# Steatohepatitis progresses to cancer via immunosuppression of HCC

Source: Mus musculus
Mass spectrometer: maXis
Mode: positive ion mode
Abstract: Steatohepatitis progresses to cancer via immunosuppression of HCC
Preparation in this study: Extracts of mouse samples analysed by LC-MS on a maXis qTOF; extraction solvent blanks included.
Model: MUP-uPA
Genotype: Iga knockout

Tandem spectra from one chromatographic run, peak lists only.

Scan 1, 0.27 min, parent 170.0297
160.0439;24
153.0292;16
152.0262;23
151.0491;27
151.0322;20
147.0133;15
143.9980;14
143.0388;20
142.0355;100
128.0201;15
119.0193;23
111.0061;23
110.0040;15
84.9558;23

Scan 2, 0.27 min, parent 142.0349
137.0213;38
132.0440;29
126.0208;98
125.9832;29
119.0160;100
113.9653;29
101.0067;44
100.9798;47
85.0732;47

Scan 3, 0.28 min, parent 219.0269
219.0271;100
200.1249;10
200.0452;11
177.0610;13
159.0526;33
158.9936;11
158.0326;10
149.9848;14
147.1109;15
144.1042;9
141.0360;10
130.0941;10
87.9723;9
85.0221;12

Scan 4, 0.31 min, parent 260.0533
260.0541;100
231.1264;4
227.0633;7
201.1578;4
172.0700;4
147.1157;4
147.0762;4
144.1043;6
134.0419;6
126.0182;5
125.0411;4
118.0809;5
112.9991;5
98.9730;4

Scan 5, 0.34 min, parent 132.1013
132.1010;100
90.0529;1
87.0964;3
86.0945;90

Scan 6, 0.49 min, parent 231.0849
231.0867;100
187.1393;9
184.0219;10
175.1093;8
173.9599;9
173.0960;13
162.9724;8
162.0372;9
158.0096;10
144.9861;11
132.1030;9
98.9679;19
86.0952;22
84.9556;8

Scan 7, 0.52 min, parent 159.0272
159.0287;100
143.1119;10
142.9604;10
142.0479;9
141.9566;29
134.9942;19
131.9764;16
125.0033;8
118.9677;8
116.9866;31
116.9666;14
116.0706;9
113.9644;19
98.9718;16

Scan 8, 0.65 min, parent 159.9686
159.9712;100
141.9557;47
141.0546;15
134.9874;15
129.0946;11
114.9683;8
98.9722;35
97.9688;18
86.0921;15

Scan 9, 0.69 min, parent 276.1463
276.1464;100
259.1353;17
258.1362;32
248.1552;12
230.1348;45
227.0196;15
212.1311;15
180.0670;13
159.0256;28
158.0608;13
149.0279;12
132.0992;12
127.0278;12
84.0405;14

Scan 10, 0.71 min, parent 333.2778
333.2789;80
331.2648;100
331.1713;4
316.1138;5
313.2729;4
287.2508;4
287.2317;5
219.0774;4
213.0943;4
205.1159;6
180.0326;4
175.1467;5
161.1337;6
133.0967;5

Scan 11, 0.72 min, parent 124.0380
124.0386;100
107.0722;5
84.9561;6
79.0534;9

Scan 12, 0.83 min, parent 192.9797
192.9778;100
183.1329;15
182.1123;19
177.0026;16
174.9811;16
164.9821;50
152.0251;16
148.9895;16
147.0352;11
146.0276;13
142.9547;18
142.0936;11
114.0876;11
98.9748;14

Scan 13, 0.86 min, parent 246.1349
246.1381;100
238.1414;15
231.0886;23
230.1452;28
228.1256;39
205.0415;13
204.1467;14
201.1341;13
195.2053;13
194.0769;16
176.0069;12
163.0142;23
131.0588;34
126.0270;13

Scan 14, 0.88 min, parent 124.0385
124.0384;100
84.9574;7

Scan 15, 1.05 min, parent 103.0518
103.0521;100
84.9581;11
77.0350;9

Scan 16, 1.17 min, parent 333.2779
333.2767;94
331.2600;100
331.2181;8
316.1500;5
309.1217;4
263.1976;5
239.0416;4
211.1012;4
167.0919;8
166.0859;30
149.1308;4
121.0844;5
120.0817;12
102.8623;4

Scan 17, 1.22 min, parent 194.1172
194.1191;95
192.1258;21
177.0069;39
174.9773;26
172.1079;25
171.9881;21
164.9864;100
153.9782;23
148.9872;36
146.9973;19
135.0466;25
132.9569;37
125.0631;18
98.9748;30

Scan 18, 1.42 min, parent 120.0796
120.0792;100
102.9468;6
84.9562;7
78.9840;5

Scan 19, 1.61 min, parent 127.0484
127.0502;100
108.0429;3
102.9671;4
88.0235;7
84.9592;18

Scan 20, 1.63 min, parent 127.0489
127.0492;100
115.9626;4
86.0606;5
84.9584;20

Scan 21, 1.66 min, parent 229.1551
229.1574;100
221.1076;10
217.0167;13
200.0760;11
199.1071;12
183.0805;10
168.9906;10
129.0938;11
128.0721;17
116.9818;11
99.1141;13
86.0939;10
81.0689;9
78.0457;11

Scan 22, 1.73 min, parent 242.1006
242.0987;100
223.1407;8
221.1488;16
218.1086;9
210.1165;13
197.1306;12
176.0221;9
167.0217;9
155.0868;10
131.0922;8
127.0477;64
90.0563;8
86.0938;21
81.0014;11

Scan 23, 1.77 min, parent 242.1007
242.1017;100
240.1568;6
225.1202;6
183.1539;7
177.0064;9
173.0858;6
165.0365;7
149.0937;6
131.0611;7
129.1026;10
127.0498;6
122.0748;6
121.9909;6
110.0687;8

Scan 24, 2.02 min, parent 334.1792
334.1786;60
332.1869;23
272.1766;19
222.0941;18
221.0928;100
203.0833;35
201.0865;26
175.0872;72
173.0911;32
158.0580;35
155.0833;15
116.0675;15
102.0532;17
86.0941;56

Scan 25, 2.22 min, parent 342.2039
339.2275;26
328.1918;24
323.1729;28
229.1206;20
228.1370;30
214.1173;100
207.1146;29
201.1238;27
186.1240;64
186.0586;24
169.0989;31
155.1195;25
124.0827;25
86.0996;35

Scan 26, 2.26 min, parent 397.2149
395.2209;41
361.1955;56
360.1703;47
343.1666;89
229.1523;42
227.1805;44
199.1812;100
199.1105;40
175.1219;57
138.0677;48
136.0742;94
131.0021;43
86.0921;89
84.0778;36

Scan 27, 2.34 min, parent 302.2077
302.2100;57
281.1126;20
257.2488;22
231.1764;34
203.1336;21
187.1466;20
186.1347;32
185.1263;84
171.1129;100
157.1318;78
143.1193;80
136.0715;20
120.0793;22
86.0950;40

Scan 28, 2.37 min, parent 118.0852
118.0844;100
104.5257;9
88.0108;11
76.9301;5

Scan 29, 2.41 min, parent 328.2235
328.2268;100
326.1742;43
311.2954;39
265.1557;22
229.1550;97
215.1354;31
213.1572;33
211.1436;33
197.1291;23
183.1472;30
137.1308;27
116.0703;29
86.0938;40
83.0822;23

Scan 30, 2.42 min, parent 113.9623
113.9622;100
104.0101;10
90.9465;33

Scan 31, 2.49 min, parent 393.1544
393.1554;100
377.1683;40
300.1076;34
279.1352;56
249.1332;36
246.1134;30
234.1183;31
216.0869;55
166.0612;57
136.0780;56
120.0785;54
116.0685;64
110.0724;38
86.0944;55

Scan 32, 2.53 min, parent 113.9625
113.9627;100
108.9546;5
90.9482;6

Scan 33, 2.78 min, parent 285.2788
285.2798;100
283.2600;20
275.2630;16
263.1327;16
263.0008;17
260.0974;20
257.2500;35
255.0975;16
253.1329;21
209.1971;16
192.9376;17
120.0798;16
115.0753;18
85.0965;16

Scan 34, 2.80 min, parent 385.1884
385.1846;100
383.2287;34
357.0946;16
332.2168;17
264.1466;19
263.1372;40
236.1217;17
180.1242;15
155.0802;26
147.1151;19
129.1027;16
123.0509;34
116.0722;15
86.0927;18

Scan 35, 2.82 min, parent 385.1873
385.1888;100
383.2345;42
373.1416;18
350.8424;18
295.1519;18
283.2090;19
272.1891;29
270.1011;18
268.1725;21
263.1467;30
240.1833;26
232.1185;20
157.1351;19
123.0504;27

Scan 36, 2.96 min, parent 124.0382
124.0388;100
113.9617;8
99.9446;4
95.0745;4
79.0504;4

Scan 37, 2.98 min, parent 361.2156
359.1331;19
334.1965;19
324.1620;18
310.2231;25
298.0941;22
263.1742;19
244.1260;19
230.1579;19
229.1574;50
215.1290;28
213.1206;22
191.1151;21
116.0657;32
86.0936;100

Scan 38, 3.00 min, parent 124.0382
124.0375;100
117.9574;4
113.9613;6
99.9483;5
83.0603;3
79.0349;3

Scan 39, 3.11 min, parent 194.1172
194.1152;100
189.7758;11
184.0325;11
179.0224;7
175.0643;7
169.0876;8
164.9854;24
164.1654;10
152.9353;11
149.0923;8
149.0170;7
135.0419;12
124.1100;8
120.0702;7

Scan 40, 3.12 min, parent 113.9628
113.9625;100
100.9405;13
90.9484;31

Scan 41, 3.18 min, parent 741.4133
741.4099;100
558.9028;10
457.2243;12
416.2224;31
415.2223;64
397.2124;15
327.1924;12
325.1875;13
302.1307;11
291.1694;14
284.1220;26
228.1367;34
211.1043;10
183.1108;18

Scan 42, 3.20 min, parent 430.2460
428.2321;15
423.7390;16
392.1942;15
310.1668;15
278.0350;16
263.1042;36
216.1235;100
206.0772;15
174.0753;17
130.0641;18
120.0810;30
116.0718;22
115.0381;17
111.1194;24

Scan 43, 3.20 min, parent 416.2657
416.2668;100
414.2411;8
414.2026;13
403.1607;8
266.2231;10
255.1282;7
220.1407;8
213.1577;10
210.0865;7
181.0848;8
150.0623;7
133.0361;8
86.0956;15
85.0262;12

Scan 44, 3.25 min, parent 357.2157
357.2140;100
355.6767;16
355.1852;12
264.2459;11
250.1535;35
245.1853;17
241.1546;16
227.1747;23
216.1246;27
199.1755;16
159.0654;20
123.1158;10
116.0702;77
86.0933;20

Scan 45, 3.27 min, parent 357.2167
357.2165;100
250.1559;41
241.1560;10
227.1776;16
216.1250;23
203.1116;15
202.1074;15
199.1794;16
159.0638;11
143.0912;14
123.1193;10
116.0690;26
115.0433;8
86.0946;12

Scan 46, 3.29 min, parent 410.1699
410.1719;100
408.2761;10
408.1900;10
407.7129;11
389.1378;11
355.2218;10
339.2171;27
319.1997;13
313.1189;28
293.2049;10
276.1058;12
233.0799;10
116.0694;17
113.0311;12

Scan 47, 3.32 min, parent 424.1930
415.6880;6
406.1290;7
387.2434;8
376.0945;7
325.2185;6
304.1780;9
303.1700;81
290.1487;7
218.0610;8
181.1080;12
180.1018;100
179.1284;7
132.1005;9
129.1070;7

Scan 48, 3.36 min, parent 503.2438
503.2407;100
501.2835;19
486.2469;13
485.2364;73
401.2148;13
399.8431;12
311.1618;11
307.1986;13
244.0822;11
243.0833;23
216.0670;14
177.0295;12
117.0723;11
86.0954;14

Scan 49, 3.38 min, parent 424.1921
405.2616;17
390.1933;13
381.2304;15
369.2786;14
343.9307;13
303.1696;74
291.1311;12
234.0895;11
229.1632;11
180.1032;100
125.0767;16
124.0766;23
117.0773;13
116.0559;12

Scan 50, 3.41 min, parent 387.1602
385.2115;4
385.1769;4
307.1946;3
306.1855;7
305.1874;53
305.1389;3
303.1742;5
273.1256;4
245.1257;5
181.1042;10
180.1015;100
138.0908;10
132.0991;4
116.0698;4

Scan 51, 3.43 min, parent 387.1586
385.2169;15
368.2299;4
343.1226;4
331.1935;6
306.1875;10
305.1874;21
305.1497;4
229.0728;4
181.1054;15
180.1019;100
171.0096;5
169.0779;4
120.0799;7
93.0874;4

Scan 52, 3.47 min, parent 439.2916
437.1806;24
428.1729;29
392.1892;24
385.2322;24
352.7343;26
326.2023;28
324.2296;59
315.2079;24
305.1965;22
269.1965;31
211.1460;94
183.1488;100
116.0700;51
86.0930;29

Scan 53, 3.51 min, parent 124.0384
124.0386;100
80.0457;3

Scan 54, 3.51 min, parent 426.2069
424.2825;4
424.1828;11
423.2549;3
388.2665;3
306.1897;8
305.1888;41
284.1221;3
268.2337;4
181.1068;9
180.1012;100
137.0947;4
121.0890;4
120.0831;3
78.9169;3

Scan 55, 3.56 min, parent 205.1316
205.1336;100
201.0855;5
199.0578;7
196.1888;7
195.0964;6
163.9987;4
163.0894;9
131.0840;5
121.0994;5
113.9942;9
113.9633;5
111.1168;8
93.0214;8
85.1003;5

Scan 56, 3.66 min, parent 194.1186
194.1195;100
177.0062;7
170.9742;11
164.9890;10
149.0166;11
135.0454;20
133.0556;13
125.0902;5
107.0826;11
99.0792;14

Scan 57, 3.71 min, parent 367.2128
367.2148;100
365.1982;31
365.1375;14
349.1889;14
339.2249;13
319.1952;13
295.1719;13
281.0934;11
223.1789;14
207.1516;14
143.1211;19
133.1014;16
107.0857;12
93.0703;12

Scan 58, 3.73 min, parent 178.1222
178.1241;100
167.0156;5
157.0207;6
155.0303;8
151.0771;6
149.0051;13
148.1140;7
145.9740;8
138.0660;7
134.9975;9
130.9993;13
119.0511;7
112.0245;9
94.0715;9

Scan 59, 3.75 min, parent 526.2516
524.3748;6
524.2867;20
523.3807;7
523.3083;7
523.2524;9
428.2896;8
349.2067;7
279.2325;14
269.1495;9
205.0873;9
152.0544;10
150.0573;100
133.0313;13
104.0540;9

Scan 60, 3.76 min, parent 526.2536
524.3552;6
523.8845;4
523.3751;14
428.2915;5
284.1316;4
279.2352;9
199.1181;5
152.0510;8
150.0583;100
138.0955;4
136.0755;7
133.0317;22
120.0809;7
104.0534;11

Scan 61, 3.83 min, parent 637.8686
637.8665;100
525.2911;7
524.7784;8
426.3303;8
425.3118;14
404.2225;9
327.2473;10
326.2418;18
319.1593;11
227.1769;59
199.1810;37
185.1673;12
175.1192;15
86.0938;10

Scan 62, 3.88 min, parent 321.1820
321.1833;100
303.1697;63
293.1763;20
275.1779;27
221.1517;15
196.0952;38
178.0869;21
169.1041;13
168.1023;55
151.0966;12
150.0920;36
136.0758;22
126.0899;23
108.0778;16

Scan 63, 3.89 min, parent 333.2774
333.2780;100
331.2656;43
316.2029;19
315.2026;41
299.2041;16
279.1718;15
277.0970;16
257.1609;19
245.1647;18
211.1576;24
199.1444;18
159.1149;18
133.1033;21
97.0663;21

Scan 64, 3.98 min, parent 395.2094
393.1955;19
331.2107;16
295.2260;58
277.2180;100
271.1229;14
242.1949;17
241.1949;27
190.1140;22
189.1129;86
173.1413;15
171.1004;44
136.0455;13
125.0931;35
101.0625;14

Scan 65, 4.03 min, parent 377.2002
375.2266;7
341.1814;8
296.2266;13
295.2283;62
278.2247;11
277.2171;100
189.1083;7
179.1444;40
163.1132;11
151.1075;17
147.1148;8
133.1004;7
125.0970;8
99.0781;21

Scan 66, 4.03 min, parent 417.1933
417.1938;35
401.1772;10
399.1766;35
382.1774;11
337.1968;11
335.2202;26
320.2278;13
319.2256;100
317.2173;31
231.0787;11
197.1169;12
180.1046;12
81.0680;10
75.0468;8

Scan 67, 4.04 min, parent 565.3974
565.3942;100
563.3745;9
563.3415;6
563.2728;7
562.2948;7
386.1833;7
378.1773;5
251.1188;6
227.1770;9
213.1199;6
163.0640;6
132.0995;7
120.0796;6
86.0989;5

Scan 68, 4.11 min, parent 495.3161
493.2797;8
476.2443;5
453.2184;5
380.2548;8
312.1958;11
247.0922;5
243.1740;6
214.1281;7
213.1247;100
210.1491;5
204.0749;6
184.1386;15
184.0729;28
120.0845;6

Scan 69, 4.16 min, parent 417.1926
417.1954;38
415.1695;4
400.1900;5
399.1842;34
353.2291;10
335.2223;11
320.2231;8
319.2241;100
317.2077;39
301.2147;14
293.1614;4
292.1235;5
219.1414;5
181.1075;4

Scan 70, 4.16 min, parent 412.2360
410.2209;7
394.2209;7
393.2160;7
375.2546;7
359.1852;27
337.2082;8
295.2266;37
279.2337;100
277.2191;31
179.1437;13
171.1017;16
136.0816;11
116.0707;53
95.0833;10

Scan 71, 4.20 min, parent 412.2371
396.2225;17
378.1862;15
369.1791;13
359.1844;20
335.2267;13
295.2242;46
279.2301;100
277.2110;21
251.1553;13
249.2246;16
171.0988;18
155.0718;14
95.0835;13
93.0709;21

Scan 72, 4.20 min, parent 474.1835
454.2305;14
452.1644;13
451.1685;100
433.1556;41
371.8450;13
369.1958;45
352.1870;21
351.1847;80
333.1742;26
287.1153;12
271.1245;17
269.1123;20
253.1173;15
235.0993;22

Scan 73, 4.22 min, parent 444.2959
444.2977;100
442.2669;8
429.3057;5
427.2641;5
350.2098;5
346.1437;5
253.1026;11
223.1692;9
199.1091;5
197.0452;5
172.1388;4
153.1405;5
133.0956;5
85.0287;4

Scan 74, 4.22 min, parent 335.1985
333.2843;74
333.1633;30
326.1577;100
325.6530;26
318.2223;27
309.1015;34
300.2022;38
289.2141;91
222.1109;36
186.1410;22
171.1178;22
149.0642;23
145.1052;39
139.1098;29

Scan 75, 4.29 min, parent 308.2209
308.2245;100
291.2121;13
290.2164;10
265.2517;16
263.2412;15
263.2016;9
178.1442;9
163.1460;9
159.1134;10
147.1152;16
109.0997;9
105.0695;9
97.0982;14
93.0697;9

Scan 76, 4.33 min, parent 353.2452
351.2156;100
335.2948;42
333.1739;27
291.1588;37
271.1702;45
209.1357;43
199.1465;53
196.1283;25
169.0788;25
145.0952;29
139.1134;30
137.0914;24
131.0831;35
81.0662;28

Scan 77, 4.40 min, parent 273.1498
271.1220;36
262.1443;84
262.1147;36
259.1406;44
245.0903;28
241.1303;85
232.1249;44
226.1266;28
223.1158;100
182.0953;31
169.0643;27
160.9954;28
153.0217;58
118.0393;28

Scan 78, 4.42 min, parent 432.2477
432.2521;100
430.3260;8
414.2292;7
389.1909;7
351.2150;7
335.1897;20
333.2099;10
317.2157;8
289.1855;12
236.1391;14
195.0997;7
123.1158;10
120.0679;7
94.0314;7

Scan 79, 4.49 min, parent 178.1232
178.1268;100
161.9874;8
147.9180;5
147.0145;8
132.0027;8
130.9964;9
120.0532;11
119.0489;9
112.9914;7
81.0707;16

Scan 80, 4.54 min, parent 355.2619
355.2623;100
353.2451;26
353.1958;28
336.2054;19
319.1816;17
267.0395;18
205.1194;19
203.1781;21
201.1697;32
183.1141;22
181.0733;20
137.0596;16
95.0840;27
79.0449;21

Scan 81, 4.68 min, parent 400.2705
400.2731;100
385.2126;8
379.1290;9
359.1692;8
249.0593;10
247.1765;8
231.1678;8
203.1465;15
191.9125;13
185.1322;10
140.0700;9
133.1031;9
111.1189;12
97.0631;12

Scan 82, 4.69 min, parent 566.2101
563.3527;11
545.1962;16
544.1999;26
543.1952;100
527.1896;6
526.1898;10
525.1836;39
463.2252;8
446.2290;19
445.2249;53
428.2182;8
427.2179;56
410.2158;8
409.2062;19

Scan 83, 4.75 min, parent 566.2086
564.3480;21
563.2629;14
545.1951;19
543.1941;100
526.1804;27
525.1810;88
445.2256;62
428.2159;21
427.2137;33
409.2009;17
391.1947;13
269.1391;13
165.0886;16
133.1029;14

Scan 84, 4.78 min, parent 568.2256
546.2143;26
545.2103;100
528.1967;15
527.2009;71
509.1905;10
491.1790;7
465.2519;10
447.2424;22
430.2375;15
429.2340;46
412.2262;18
411.2208;60
394.2166;9
393.2110;25

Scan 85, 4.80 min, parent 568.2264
546.2101;24
545.2102;100
528.2042;17
527.1997;91
509.1880;13
465.2565;12
448.2446;8
447.2434;28
430.2359;9
429.2311;43
412.2293;10
411.2226;66
394.2171;8
393.2110;37

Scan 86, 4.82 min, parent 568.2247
547.2133;7
546.2097;30
545.2077;100
529.2035;6
528.2020;22
527.1992;78
509.1886;12
465.2531;10
447.2419;29
430.2407;8
429.2329;32
412.2248;16
411.2209;46
393.2104;36

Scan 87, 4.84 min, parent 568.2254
547.2120;9
546.2121;33
545.2094;100
529.2050;7
528.2020;21
527.1986;88
509.1865;16
465.2571;11
447.2429;32
430.2339;9
429.2319;44
412.2246;16
411.2207;64
393.2105;30

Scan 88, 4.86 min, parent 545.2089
545.2128;100
543.3238;24
528.1916;39
527.1951;61
509.2059;26
498.4836;21
447.2415;30
430.3141;32
429.3004;67
429.2383;41
409.1823;21
393.2161;34
373.2765;31
355.2625;47

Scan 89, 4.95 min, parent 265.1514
263.1522;37
254.1439;52
251.1386;24
242.1339;18
233.1312;100
224.1307;23
215.1200;46
213.1647;12
211.1462;15
191.0377;14
186.0949;12
183.1158;12
181.0504;12
145.1008;12

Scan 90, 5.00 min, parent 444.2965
444.2914;100
442.3092;32
390.2728;16
389.2651;70
371.2580;30
354.2510;21
353.2442;52
247.1712;14
235.1780;16
227.0889;17
173.1352;14
169.1041;17
144.1001;13
125.0950;19

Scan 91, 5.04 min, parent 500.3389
500.3371;100
498.2697;5
497.3687;11
497.2972;4
485.3426;6
483.3303;3
436.3132;5
339.2382;5
311.1993;3
210.1437;7
209.1332;3
195.0768;4
156.0868;4
147.1157;5
